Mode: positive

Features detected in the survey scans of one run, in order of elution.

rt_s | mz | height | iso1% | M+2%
1038 | 368.310 | 5.0e1 | - | -
1038 | 195.121 | 3.9e1 | - | -
1038 | 658.492 | 1.4e2 | - | -
1038 | 441.349 | 1.3e2 | - | -
1038 | 507.445 | 1.3e2 | - | -
1038 | 577.530 | 1.3e2 | - | -
1038 | 649.610 | 1.1e2 | - | -
1038 | 467.419 | 1.0e2 | - | -
1038 | 629.526 | 1.0e2 | - | -
1038 | 711.594 | 6.6e1 | - | -
1038 | 486.387 | 6.2e1 | - | -
1038 | 426.388 | 4.5e1 | - | -
1039 | 549.495 | 1.1e2 | - | -
1039 | 635.613 | 8.8e1 | - | -
1039 | 609.491 | 7.7e1 | - | -
1039 | 488.390 | 7.0e1 | - | -
1039 | 718.683 | 6.2e1 | - | -
1039 | 422.366 | 5.9e1 | - | -
1039 | 514.421 | 5.5e1 | - | -
1039 | 291.249 | 5.5e1 | - | -
1039 | 729.595 | 4.8e1 | - | -
1039 | 742.694 | 4.2e1 | - | -
1039 | 459.343 | 1.0e2 | - | -
1039 | 397.339 | 8.2e1 | - | -
1039 | 661.619 | 8.0e1 | - | -
1039 | 734.676 | 6.2e1 | - | -
1039 | 674.519 | 5.8e1 | - | -
1039 | 660.483 | 5.7e1 | - | -
1039 | 789.602 | 5.1e1 | - | -
1039 | 322.292 | 4.9e1 | - | -
1039 | 556.567 | 4.7e1 | - | -
1040 | 335.273 | 1.2e2 | - | -
1040 | 589.522 | 1.0e2 | - | -
1040 | 450.390 | 1.0e2 | - | -
1040 | 525.498 | 9.4e1 | - | -
1040 | 623.611 | 8.6e1 | - | -
1040 | 644.472 | 6.6e1 | - | -
1040 | 736.674 | 6.0e1 | - | -
1040 | 420.333 | 5.9e1 | - | -
1040 | 928.547 | 5.5e1 | - | -
1040 | 431.322 | 4.7e1 | - | -
1040 | 574.515 | 1.4e2 | 60 | -
1040 | 561.491 | 1.1e2 | - | -
1040 | 439.383 | 1.0e2 | - | -
1040 | 545.454 | 9.9e1 | - | -
1040 | 641.538 | 9.8e1 | - | -
1040 | 694.497 | 9.3e1 | - | -
1040 | 746.536 | 9.3e1 | - | -
1040 | 678.661 | 9.2e1 | - | -
1040 | 637.616 | 8.3e1 | - | -
1040 | 380.326 | 8.1e1 | - | -
1040 | 742.619 | 7.9e1 | - | -
1040 | 533.358 | 6.9e1 | - | -
1040 | 385.285 | 5.6e1 | - | -
1040 | 358.261 | 4.1e1 | - | -
1041 | 495.445 | 1.3e2 | - | -
1041 | 688.529 | 1.2e2 | - | -
1041 | 505.425 | 1.1e2 | - | -
1041 | 532.460 | 1.1e2 | - | -
1041 | 530.442 | 1.0e2 | - | -
1041 | 655.552 | 9.7e1 | - | -
1041 | 609.595 | 8.7e1 | - | -
1041 | 688.184 | 7.8e1 | 62 | -
1041 | 215.124 | 5.1e1 | - | -
1041 | 607.280 | 4.5e1 | - | -
1041 | 898.744 | 4.4e1 | - | -
1041 | 557.453 | 1.2e2 | - | -
1041 | 481.431 | 1.0e2 | - | -
1041 | 714.574 | 9.0e1 | - | -
1041 | 688.651 | 7.9e1 | - | -
1041 | 462.391 | 7.9e1 | - | -
1041 | 575.410 | 7.4e1 | - | -
1041 | 394.334 | 7.2e1 | - | -
1041 | 597.594 | 7.2e1 | - | -
1041 | 395.327 | 7.0e1 | - | -
1041 | 352.302 | 4.4e1 | - | -
1042 | 509.464 | 1.1e2 | - | -
1042 | 490.417 | 1.0e2 | - | -
1042 | 640.548 | 1.0e2 | - | -
1042 | 599.504 | 1.0e2 | - | -
1042 | 581.565 | 9.9e1 | - | -
1042 | 512.506 | 9.6e1 | - | -
1042 | 909.630 | 9.3e1 | - | -
1042 | 515.419 | 9.0e1 | - | -
1042 | 516.436 | 8.9e1 | - | -
1042 | 953.666 | 8.9e1 | - | -
1042 | 683.557 | 8.3e1 | - | -
1042 | 393.309 | 8.3e1 | - | -
1042 | 409.346 | 5.4e1 | - | -
1042 | 403.299 | 4.2e1 | - | -
1042 | 662.633 | 1.3e2 | - | -
1042 | 621.579 | 1.3e2 | - | -
1042 | 465.400 | 1.2e2 | - | -
1042 | 670.573 | 1.1e2 | - | -
1042 | 746.556 | 1.1e2 | - | -
1042 | 492.441 | 1.0e2 | - | -
1042 | 616.458 | 1.0e2 | - | -
1042 | 539.511 | 9.7e1 | - | -
1042 | 453.404 | 8.7e1 | - | -
1042 | 612.162 | 8.4e1 | - | -
